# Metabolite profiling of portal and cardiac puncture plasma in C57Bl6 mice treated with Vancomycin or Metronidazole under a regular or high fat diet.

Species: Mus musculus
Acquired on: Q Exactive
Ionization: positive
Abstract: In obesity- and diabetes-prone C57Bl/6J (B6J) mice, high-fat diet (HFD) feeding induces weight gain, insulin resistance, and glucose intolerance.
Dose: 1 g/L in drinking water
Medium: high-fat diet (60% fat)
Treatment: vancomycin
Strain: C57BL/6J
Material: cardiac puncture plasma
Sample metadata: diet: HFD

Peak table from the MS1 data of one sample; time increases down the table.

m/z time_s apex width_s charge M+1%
122.096 348 3.6e5 62 - -
228.267 349 1.9e6 4 1 17
166.071 349 1.1e6 1 - -
593.939 349 2.8e5 4 2 38
515.027 349 1.9e5 7 - -
342.370 350 9.9e5 4 1 25
140.999 350 3.1e5 23 - -
214.252 350 3.0e5 4 - -
270.313 350 1.9e5 4 1 25
340.391 350 1.0e6 3 1 27
102.127 350 4.9e5 37 - -
593.438 350 4.7e5 3 - -
259.200 350 2.9e5 5 - -
372.240 350 7.9e5 3 - -
74.096 351 3.0e6 5 - -
124.086 351 3.6e5 10 - -
388.251 351 1.7e6 5 1 19
358.225 351 6.5e5 3 1 23
171.148 351 5.3e5 69 - -
373.244 351 2.0e5 4 1 15
139.049 351 7.6e5 2 1 8
603.289 351 2.7e5 3 - -
621.298 351 1.9e5 4 1 44
188.053 351 3.0e5 3 - -
173.077 351 2.5e5 21 - -
296.167 352 3.5e5 3 1 13
258.277 352 9.0e5 3 - -
272.256 352 4.9e5 3 1 19
146.979 353 7.4e5 6 - -
245.184 353 8.7e5 7 1 16
244.077 353 8.0e5 4 1 10
300.287 353 3.2e5 4 1 19
337.209 353 2.2e5 4 1 22
277.087 353 1.9e5 3 - -
312.360 353 1.0e6 3 1 22
203.051 353 3.6e5 4 1 6
242.282 353 3.4e5 3 1 21
328.318 353 2.3e5 4 1 26
200.236 353 1.6e6 4 1 14
182.984 353 1.0e6 1 - -
186.221 353 1.0e6 3 1 13
342.137 353 6.8e5 1 - -
472.272 353 6.7e5 8 - -
162.075 353 6.0e5 1 - -
318.277 353 4.1e5 5 1 26
141.958 353 3.5e5 1 - -
184.984 353 3.0e5 1 - -
118.085 353 2.0e5 1 - -
169.075 354 2.5e5 4 - -
579.422 354 1.9e5 4 - -
430.386 355 1.3e6 3 1 27
348.323 355 7.3e5 6 1 25
226.142 355 6.2e5 7 1 15
182.984 355 5.8e5 2 - -
246.093 355 2.1e5 4 - -
314.339 355 2.3e5 6 1 19
400.375 355 3.8e5 3 1 35
141.958 355 2.6e5 2 - -
570.116 356 2.0e6 4 1 26
144.981 356 1.7e6 5 - -
200.091 356 1.9e5 8 1 15
323.194 356 5.3e5 4 - -
150.127 356 2.0e5 4 1 17
284.329 356 1.2e6 3 1 20
560.323 356 1.9e5 6 1 34
224.111 357 2.4e5 5 - -
230.246 357 2.1e6 3 1 14
216.031 357 1.0e6 4 - -
182.047 357 2.1e5 4 - -
231.169 357 1.8e6 6 1 11
331.037 357 1.0e6 5 1 13
615.450 357 4.4e5 3 2 63
459.199 357 2.4e5 3 1 36
369.136 357 2.2e5 3 - -
402.355 358 9.5e5 3 1 25
617.102 358 3.7e5 3 1 25
354.112 358 1.8e5 5 - -
278.246 358 2.7e5 3 1 20
372.344 359 7.1e5 3 1 23
288.251 359 1.9e5 4 - -
150.054 359 2.8e5 4 - -
314.303 360 3.2e5 3 1 22
172.205 360 2.4e5 4 1 12
529.703 360 1.8e5 5 - -
474.253 360 1.8e5 3 - -
339.204 360 5.3e5 3 1 22
626.153 360 4.6e5 4 1 44
87.055 360 2.7e5 28 - -
218.047 360 1.3e6 4 1 8
509.157 360 8.0e5 3 1 21
320.292 360 2.0e5 4 - -
256.298 361 2.1e5 3 - -
282.046 361 2.9e5 3 - -
330.243 361 2.3e5 3 - -
601.435 361 1.8e5 4 2 87
630.164 362 4.4e5 2 1 25
182.189 362 3.9e5 4 - -
186.220 362 4.9e5 3 1 15
355.120 362 2.7e5 3 1 22
465.811 362 1.8e6 3 1 9
353.219 362 1.7e6 3 - -
463.812 362 6.6e5 3 1 11
469.807 362 6.1e5 3 - -
506.838 363 1.9e5 2 - -
773.154 363 1.0e6 3 1 51
103.053 363 2.4e5 3 - -
354.223 363 4.4e5 3 - -
391.072 363 3.3e5 3 1 15
468.812 363 2.2e5 3 - -
625.545 363 2.2e5 3 1 64
202.215 364 6.4e5 3 1 14
245.073 364 5.8e5 4 1 8
96.769 364 4.8e5 3 - -
139.020 364 3.8e5 3 - -
195.148 364 2.7e5 4 - -
409.063 364 1.5e6 3 1 19
611.530 364 2.2e5 3 1 58
262.036 364 1.8e5 5 - -
81.016 364 1.3e6 1 - -
544.378 364 2.2e5 1 - -
306.240 364 1.9e5 3 1 21
100.075 364 1.9e5 20 - -
231.115 364 7.6e5 61 - -
425.037 364 4.5e5 4 1 24
564.058 364 1.9e5 2 - -
391.281 365 2.8e5 73 - -
285.186 365 1.9e5 2 1 23
637.462 365 3.8e5 4 2 83
246.093 365 1.9e5 3 - -
250.078 365 1.6e6 5 1 11
81.017 365 1.3e6 5 - -
228.267 366 1.3e6 3 1 19
130.164 366 3.0e5 1 - -
432.277 367 1.5e6 5 1 23
198.184 367 5.2e5 67 - -
202.052 367 4.7e5 4 1 9
300.197 367 2.5e6 3 1 17
102.127 367 6.8e5 16 - -
430.226 367 6.7e5 4 1 22
228.096 367 1.6e6 4 1 10
150.127 367 4.7e5 3 1 9
171.185 367 2.0e5 29 1 14
150.057 368 7.1e5 1 - -
274.089 368 6.1e5 3 1 13
477.167 368 4.3e5 3 1 22
300.287 368 3.8e5 4 1 25
628.323 368 3.5e5 4 1 29
173.106 368 2.2e6 2 1 12
206.080 368 4.5e5 4 1 16
175.125 368 2.9e5 3 1 9
245.088 369 5.2e5 4 - -
173.077 369 3.1e5 6 - -
521.254 369 2.2e5 4 - -
516.298 369 1.2e6 5 1 30
124.086 369 4.5e5 21 - -
292.225 369 2.3e5 3 1 21
144.981 370 1.9e6 3 - -
146.979 370 1.3e6 19 1 6
276.197 370 4.8e5 3 - -
101.070 370 4.7e5 18 1 7
124.075 370 4.1e5 3 1 8
187.143 370 3.8e5 3 - -
360.147 370 2.9e5 3 - -
195.115 370 2.0e5 2 - -
264.078 370 7.4e5 3 - -
86.059 371 1.0e6 4 - -
79.023 371 3.3e5 4 - -
132.047 371 2.8e5 3 - -
286.152 371 2.3e5 2 - -
100.111 371 2.0e5 8 - -
365.102 371 2.7e6 3 1 13
104.061 371 2.6e6 1 - -
144.981 371 2.0e6 3 - -
274.181 371 1.6e6 3 1 16
248.073 371 3.1e5 1 - -
255.078 371 3.0e5 2 - -
144.174 371 2.1e5 2 - -
232.062 371 1.4e6 3 1 12
204.011 371 2.7e5 1 - -
253.116 372 7.7e5 2 - -
544.239 372 6.9e5 2 - -
474.202 372 6.1e5 2 - -
189.122 372 6.0e5 2 - -
659.476 372 3.8e5 1 - -
204.091 372 1.3e6 2 - -
343.120 372 9.4e5 2 - -
354.135 372 6.8e5 2 - -
78.045 372 7.6e5 5 - -
369.380 372 1.0e6 2 - -
105.064 373 9.2e5 2 - -
543.236 373 2.4e6 3 - -
208.042 374 1.6e6 2 - -
120.056 374 8.0e5 4 - -
123.060 374 1.8e6 1 - -
77.037 374 1.5e6 4 - -
159.983 374 1.8e6 2 - -
107.048 374 8.4e5 2 - -
203.039 374 7.9e5 3 - -
332.060 375 2.6e6 3 - -
144.080 375 2.3e6 2 - -
408.305 375 1.0e6 4 - -
160.043 375 7.1e5 4 - -
91.053 375 8.7e5 5 - -
159.985 376 1.8e6 3 - -
78.045 376 2.4e6 2 - -
581.084 376 1.8e6 2 - -
230.083 377 2.6e6 3 - -
580.090 377 1.2e6 4 - -
248.166 377 9.5e5 3 - -
751.087 377 9.0e5 2 - -
333.124 378 6.8e5 2 - -
143.048 378 1.4e6 3 - -
144.981 378 1.3e6 8 - -
211.062 378 1.0e6 2 - -
158.026 378 9.0e5 21 - -
130.158 378 8.3e5 7 - -
127.020 378 3.1e6 3 - -
523.045 378 1.5e6 4 - -
127.018 378 1.4e6 5 - -
527.293 378 1.2e6 2 - -
378.044 378 8.8e5 2 - -
273.016 378 7.4e5 3 - -
753.085 378 5.8e5 2 - -
253.039 378 9.7e5 2 - -
216.084 378 8.3e5 19 - -
221.090 378 7.2e5 3 - -
681.989 378 4.7e5 1 - -
309.178 378 3.7e5 1 - -
400.026 378 2.2e5 2 - -
391.281 379 3.6e5 6 - -
96.371 379 3.4e5 1 - -
398.030 379 1.9e6 3 - -
129.020 379 3.9e5 2 - -
518.089 379 3.1e5 1 - -
319.108 379 5.4e5 3 - -
140.999 379 3.3e5 19 - -
219.075 379 2.8e5 3 - -
112.050 379 2.5e5 1 - -
648.056 379 2.3e5 2 - -
286.272 379 5.6e5 3 - -
300.199 379 3.3e5 7 - -
146.979 380 6.0e5 17 - -
388.130 380 3.3e5 2 - -
100.075 380 3.0e5 11 - -
464.310 380 2.2e5 1 - -
278.122 380 2.0e5 2 - -
341.081 380 3.9e5 2 - -
199.041 380 3.3e5 3 - -
143.153 380 2.6e5 5 - -
103.053 380 2.4e5 1 - -
130.060 380 2.2e5 3 - -
387.081 380 2.2e5 4 - -
195.122 380 1.2e6 18 1 9
503.293 380 1.1e6 3 1 16
239.147 380 4.7e5 17 - -
80.020 380 2.2e5 8 - -
100.111 380 2.1e5 3 - -
256.173 380 1.9e5 4 - -
169.985 380 1.0e6 2 - -
173.164 380 9.7e5 3 1 6
257.093 380 6.8e5 3 - -
132.101 380 4.3e5 5 - -
451.087 380 4.1e5 2 - -
457.310 380 2.3e5 2 - -
240.179 380 1.9e5 4 - -
230.063 380 1.9e5 5 - -
163.132 381 6.6e5 21 - -
438.295 381 5.5e5 3 - -
198.184 381 5.2e5 19 - -
171.185 381 2.7e5 6 - -
196.153 381 1.9e5 3 - -
136.111 381 2.5e6 4 1 11
476.303 381 1.5e6 4 1 29
141.065 381 4.2e5 3 - -
139.122 381 2.3e5 2 - -
128.070 381 1.9e5 3 - -
605.918 381 1.9e5 2 2 68
423.268 382 7.9e5 3 1 26
349.047 382 2.7e5 3 - -
220.107 382 1.9e5 2 - -
123.091 382 1.9e5 2 - -
151.096 382 5.7e5 17 - -
204.063 382 2.7e5 4 - -
349.119 382 4.3e5 4 - -
548.272 382 2.9e5 3 1 19
177.101 382 2.1e6 1 - -
83.060 382 3.9e5 17 - -
255.078 382 2.7e5 3 - -
360.147 382 2.3e5 7 - -
204.044 383 1.8e6 4 - -
217.103 383 2.5e5 8 - -
177.101 383 2.8e6 2 1 11
528.110 383 2.3e5 2 - -
560.323 383 1.4e6 6 1 32
150.127 383 1.3e6 4 1 10
191.080 383 3.6e5 3 - -
122.096 383 3.4e5 18 - -
265.080 383 2.0e5 3 - -
792.545 383 1.8e5 3 1 27
175.086 384 7.8e5 3 1 7
626.122 384 6.9e5 3 1 31
565.279 384 6.0e5 4 - -
304.152 384 4.8e5 3 1 34
296.093 384 3.7e5 3 - -
365.103 384 3.4e5 6 - -
406.095 384 2.0e5 2 - -
703.500 384 1.8e5 2 - -
528.296 384 1.8e5 2 - -
226.052 384 3.1e6 4 1 14
281.111 384 1.5e6 3 1 17
221.090 384 8.7e5 3 - -
104.061 384 8.2e5 4 1 7
504.304 384 8.0e5 3 1 22
544.166 384 2.4e5 5 - -
216.111 384 2.2e5 3 - -
121.064 384 1.1e6 3 1 13
138.091 384 7.6e5 4 - -
524.272 384 4.3e5 3 1 37
103.053 384 3.2e5 4 - -
220.062 384 2.1e5 3 - -
607.140 384 3.1e5 3 - -
114.091 385 1.9e5 2 - -
425.078 385 2.0e6 4 1 18
316.209 385 2.6e5 2 - -
796.577 385 2.4e5 3 1 24
480.306 385 2.9e6 3 1 25
103.053 385 2.4e5 2 - -
77.038 385 1.8e5 2 - -
132.076 386 1.9e5 2 - -
258.191 386 1.9e5 2 - -
246.015 386 1.0e6 6 - -
512.464 386 2.1e5 3 1 27
205.096 386 3.8e5 3 1 14
244.225 386 3.1e5 3 - -
768.547 386 2.4e5 3 - -
193.096 386 5.1e5 4 - -
272.231 386 2.7e5 2 - -
264.050 387 5.8e5 3 - -
88.112 387 5.8e5 4 - -
315.135 387 1.4e6 3 1 17
124.086 387 5.2e5 16 - -
285.288 387 2.3e5 2 - -
500.272 388 4.7e5 4 1 25
441.279 388 3.6e5 3 1 21
110.019 388 2.2e5 6 - -
385.376 388 5.9e5 3 1 24
443.294 388 1.4e6 3 - -
476.272 388 7.4e5 3 - -
104.061 388 1.9e5 1 - -
468.342 388 1.9e5 3 - -
203.109 389 2.0e5 3 - -
220.135 389 5.1e5 3 - -
120.080 389 1.4e6 3 1 11
639.331 389 6.4e5 3 1 42
617.349 389 6.1e5 2 1 37
762.459 389 3.8e5 2 1 41
444.298 389 3.2e5 3 - -
477.276 389 2.2e5 3 - -
116.106 389 2.1e5 11 - -
353.142 389 8.6e5 4 - -
77.293 389 2.9e5 3 - -
661.314 389 2.4e5 1 1 19
90.274 390 2.0e5 2 - -
193.149 390 1.8e5 4 - -
214.154 390 5.3e5 5 - -
264.194 390 2.6e5 4 - -
449.281 390 1.9e6 5 1 20
409.288 390 1.7e6 5 1 27
156.137 390 6.1e5 3 1 9
354.145 390 2.1e5 3 - -
218.047 390 1.9e5 3 - -
102.127 391 1.3e6 15 - -
128.106 391 4.1e5 6 - -
141.958 391 9.8e5 5 - -
106.823 391 3.2e5 6 - -
182.984 391 2.5e6 4 1 5
100.111 391 7.0e5 3 - -
159.968 391 3.0e5 3 - -
272.206 391 7.6e5 5 1 18
394.182 392 7.2e5 6 1 18
156.101 392 5.0e5 5 - -
146.153 392 3.8e5 3 - -
365.114 392 2.4e5 3 - -
87.055 392 1.9e5 10 - -
254.196 392 1.8e5 5 - -
126.021 392 1.6e6 3 - -
136.047 392 6.4e5 1 - -
173.077 392 3.9e5 4 - -
427.275 393 4.7e5 3 - -
217.103 393 1.8e5 5 - -
115.069 393 1.0e6 1 - -
101.070 393 8.5e5 10 - -
204.040 393 3.6e5 2 - -
399.305 393 8.3e5 3 1 23
90.976 393 4.7e5 8 - -
102.127 394 1.7e6 2 - -
110.019 394 4.0e5 1 - -
135.101 394 2.6e5 10 - -
200.073 394 6.0e5 3 1 12
201.068 394 5.0e5 3 - -
